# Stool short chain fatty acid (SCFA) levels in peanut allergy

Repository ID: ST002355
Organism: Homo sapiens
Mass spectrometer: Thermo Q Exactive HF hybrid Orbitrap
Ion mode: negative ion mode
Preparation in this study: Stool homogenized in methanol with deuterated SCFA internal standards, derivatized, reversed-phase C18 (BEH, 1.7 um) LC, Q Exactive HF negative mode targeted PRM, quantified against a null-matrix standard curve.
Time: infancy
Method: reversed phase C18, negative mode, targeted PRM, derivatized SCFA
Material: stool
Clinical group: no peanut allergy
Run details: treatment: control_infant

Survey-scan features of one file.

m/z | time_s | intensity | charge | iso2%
420.8419 | 563 | 9.5e3 | - | -
361.0137 | 563 | 8.7e3 | - | -
222.0884 | 563 | 6.6e3 | - | -
399.0677 | 563 | 1.1e4 | - | -
190.9932 | 563 | 1.1e4 | - | -
322.8873 | 563 | 5.7e3 | - | -
174.9971 | 563 | 6.5e3 | - | -
265.8513 | 563 | 2.9e4 | - | -
369.0536 | 563 | 1.3e4 | - | -
394.0758 | 564 | 2.9e4 | - | -
153.8678 | 564 | 8.7e3 | - | -
445.0734 | 564 | 8.5e3 | - | -
262.8515 | 564 | 7.3e3 | - | -
471.2430 | 564 | 6.6e3 | - | -
345.0183 | 564 | 5.6e3 | - | -
235.9922 | 564 | 1.1e4 | - | -
230.9866 | 564 | 8.5e3 | - | -
236.9957 | 564 | 6.3e3 | - | -
263.0154 | 564 | 5.9e3 | - | -
484.1595 | 564 | 9.2e3 | - | -
187.0383 | 564 | 5.7e3 | - | -
185.0273 | 565 | 6.7e3 | - | -
263.8897 | 565 | 6.3e3 | - | -
196.9840 | 565 | 5.9e3 | - | -
181.0088 | 565 | 5.7e3 | - | -
367.0403 | 565 | 7.3e3 | - | -
158.8924 | 565 | 6.9e3 | - | -
222.9110 | 565 | 6.7e3 | - | -
317.0434 | 565 | 6.0e3 | - | -
173.8286 | 565 | 2.2e4 | - | -
195.8105 | 565 | 2.2e4 | - | -
431.1328 | 565 | 1.5e4 | - | -
199.8047 | 565 | 1.4e4 | - | -
237.9248 | 565 | 7.9e3 | - | -
254.8923 | 565 | 6.8e3 | - | -
312.1726 | 565 | 5.9e3 | - | -
211.8306 | 565 | 5.5e3 | - | -
170.8326 | 566 | 1.7e4 | - | -
259.8165 | 566 | 1.5e4 | - | -
349.0303 | 566 | 5.7e3 | - | -
170.9866 | 566 | 8.6e3 | - | -
159.9811 | 566 | 8.1e3 | - | -
267.0266 | 566 | 6.5e3 | - | -
185.0027 | 566 | 6.2e3 | - | -
219.8453 | 567 | 9.1e3 | - | -
227.0111 | 567 | 6.9e3 | - | -
287.9060 | 567 | 6.5e3 | - | -
266.1516 | 567 | 5.9e3 | - | -
154.8977 | 567 | 5.7e3 | - | -
207.8777 | 567 | 5.6e3 | - | -
176.8836 | 567 | 1.1e4 | - | -
172.8296 | 567 | 9.2e3 | - | -
170.9862 | 567 | 8.6e3 | - | -
174.9144 | 567 | 7.7e3 | - | -
352.9884 | 567 | 7.6e3 | - | -
184.8947 | 567 | 7.2e3 | - | -
193.9264 | 567 | 6.5e3 | - | -
298.8877 | 567 | 6.0e3 | - | -
201.9058 | 567 | 1.3e4 | - | -
164.9282 | 567 | 1.1e4 | - | -
227.1289 | 567 | 1.1e4 | - | -
228.9084 | 567 | 7.6e3 | - | -
222.0884 | 567 | 6.2e3 | - | -
232.7639 | 568 | 3.1e4 | - | -
155.8734 | 568 | 1.2e4 | - | -
304.9142 | 568 | 9.4e3 | - | -
266.9901 | 568 | 7.9e3 | - | -
235.9908 | 568 | 1.4e4 | - | -
315.0077 | 568 | 1.2e4 | - | -
481.0136 | 568 | 8.8e3 | - | -
174.9976 | 568 | 7.1e3 | - | -
295.0214 | 568 | 6.7e3 | - | -
305.0033 | 568 | 6.6e3 | - | -
389.0062 | 568 | 2.0e4 | - | -
190.9933 | 568 | 1.5e4 | - | -
310.9967 | 568 | 1.1e4 | - | -
421.0129 | 568 | 1.0e4 | - | -
199.0021 | 568 | 1.0e4 | - | -
154.9180 | 568 | 9.0e3 | - | -
248.9993 | 569 | 1.8e4 | - | -
445.0321 | 569 | 1.8e4 | - | -
433.0123 | 569 | 1.2e4 | - | -
363.0092 | 569 | 1.1e4 | - | -
383.0518 | 569 | 8.0e3 | - | -
397.0310 | 569 | 1.8e4 | - | -
365.9850 | 570 | 2.7e4 | - | -
152.0457 | 570 | 2.7e4 | - | -
335.0137 | 570 | 2.6e4 | - | -
431.0167 | 570 | 2.1e4 | - | -
321.0475 | 570 | 2.0e4 | - | -
449.1355 | 570 | 2.0e4 | - | -
442.8947 | 570 | 2.3e4 | - | -
277.1789 | 570 | 2.3e4 | - | -
299.0165 | 570 | 2.0e4 | - | -
221.0041 | 571 | 3.2e4 | - | -
269.0059 | 571 | 3.1e4 | - | -
289.0122 | 571 | 2.9e4 | - | -
232.9352 | 571 | 2.8e4 | - | -
277.0153 | 571 | 2.7e4 | - | -
265.0107 | 571 | 2.5e4 | - | -
184.9180 | 571 | 2.0e4 | - | -
351.0453 | 571 | 2.0e4 | - | -
237.0362 | 571 | 3.2e4 | - | -
196.1167 | 571 | 3.2e4 | - | -
348.0410 | 571 | 3.1e4 | - | -
376.9861 | 571 | 2.9e4 | - | -
370.9952 | 571 | 2.7e4 | - | -
223.1280 | 571 | 2.2e4 | - | -
324.9933 | 571 | 2.1e4 | - | -
286.1270 | 571 | 2.1e4 | - | -
225.0155 | 571 | 2.6e4 | - | -
452.9235 | 571 | 2.2e4 | - | -
294.9823 | 571 | 2.0e4 | - | -
417.1290 | 571 | 1.9e4 | - | -
319.0226 | 573 | 1.4e4 | - | -
363.0093 | 573 | 1.0e4 | - | -
228.9086 | 573 | 1.3e4 | - | -
248.9994 | 573 | 1.2e4 | - | -
354.9840 | 573 | 1.9e4 | - | -
237.0156 | 573 | 8.7e3 | - | -
469.2272 | 573 | 1.4e4 | - | -
271.0215 | 573 | 1.3e4 | - | -
277.8770 | 573 | 1.1e4 | - | -
274.9928 | 573 | 1.1e4 | - | -
262.9950 | 573 | 1.0e4 | - | -
443.0166 | 573 | 8.7e3 | - | -
178.9932 | 573 | 8.6e3 | - | -
224.9990 | 574 | 1.4e4 | - | -
299.0167 | 574 | 1.3e4 | - | -
160.8413 | 574 | 1.0e4 | - | -
236.9992 | 574 | 9.7e3 | - | -
230.9000 | 574 | 7.0e3 | - | -
163.9407 | 574 | 7.0e3 | - | -
232.7639 | 574 | 2.5e4 | - | -
273.9187 | 574 | 1.1e4 | - | -
187.0184 | 574 | 1.1e4 | - | -
164.9282 | 574 | 9.5e3 | - | -
269.0021 | 574 | 9.0e3 | - | -
230.9873 | 574 | 7.0e3 | - | -
477.0387 | 574 | 7.0e3 | - | -
312.1367 | 574 | 2.2e4 | - | -
266.1310 | 574 | 2.0e4 | - | -
212.9954 | 574 | 1.3e4 | - | -
304.9870 | 574 | 1.1e4 | - | -
187.9414 | 574 | 8.7e3 | - | -
171.0656 | 574 | 8.1e3 | - | -
282.9540 | 574 | 7.8e3 | - | -
236.7592 | 574 | 6.5e3 | - | -
186.9983 | 574 | 5.7e3 | - | -
327.9744 | 574 | 9.2e3 | - | -
199.0009 | 574 | 8.0e3 | - | -
287.9060 | 574 | 7.5e3 | - | -
239.1909 | 575 | 9.3e3 | - | -
203.8442 | 575 | 8.0e3 | - | -
377.0247 | 575 | 7.1e3 | - | -
362.9416 | 575 | 6.8e3 | - | -
162.8384 | 575 | 9.7e3 | - | -
230.9089 | 575 | 7.8e3 | - | -
265.0309 | 575 | 7.3e3 | - | -
174.9982 | 575 | 7.0e3 | - | -
190.9932 | 575 | 1.3e4 | - | -
257.0256 | 575 | 7.8e3 | - | -
365.0445 | 575 | 7.1e3 | - | -
318.8754 | 575 | 5.8e3 | - | -
227.1289 | 576 | 1.3e4 | - | -
216.9371 | 576 | 9.5e3 | - | -
234.0523 | 576 | 8.5e3 | - | -
233.9468 | 576 | 7.4e3 | - | -
322.8872 | 576 | 6.1e3 | - | -
208.0726 | 576 | 5.9e3 | - | -
161.8933 | 576 | 6.1e3 | - | -
170.9868 | 576 | 8.3e3 | - | -
262.9946 | 576 | 7.1e3 | - | -
190.9470 | 576 | 6.4e3 | - | -
265.8903 | 576 | 1.1e4 | - | -
311.8339 | 576 | 7.0e3 | - | -
185.0273 | 577 | 6.8e3 | - | -
259.9341 | 577 | 5.9e3 | - | -
168.0020 | 577 | 5.5e3 | - | -
267.9091 | 577 | 7.4e3 | - | -
159.9384 | 577 | 6.6e3 | - | -
280.0110 | 577 | 5.9e3 | - | -
307.1053 | 577 | 9.5e3 | - | -
375.8785 | 577 | 6.8e3 | - | -
185.0027 | 577 | 6.6e3 | - | -
209.9196 | 577 | 6.2e3 | - | -
249.0193 | 577 | 5.8e3 | - | -
302.9914 | 577 | 5.8e3 | - | -
364.8784 | 577 | 5.8e3 | - | -
261.0996 | 578 | 9.0e3 | - | -
425.0262 | 578 | 7.0e3 | - | -
173.9772 | 578 | 6.0e3 | - | -
171.9801 | 578 | 2.1e4 | - | -
251.0513 | 578 | 7.7e3 | - | -
237.9248 | 578 | 7.5e3 | - | -
333.9386 | 578 | 7.1e3 | - | -
174.9961 | 578 | 6.9e3 | - | -
243.9470 | 578 | 6.7e3 | - | -
304.9176 | 578 | 6.2e3 | - | -
314.8745 | 578 | 5.9e3 | - | -
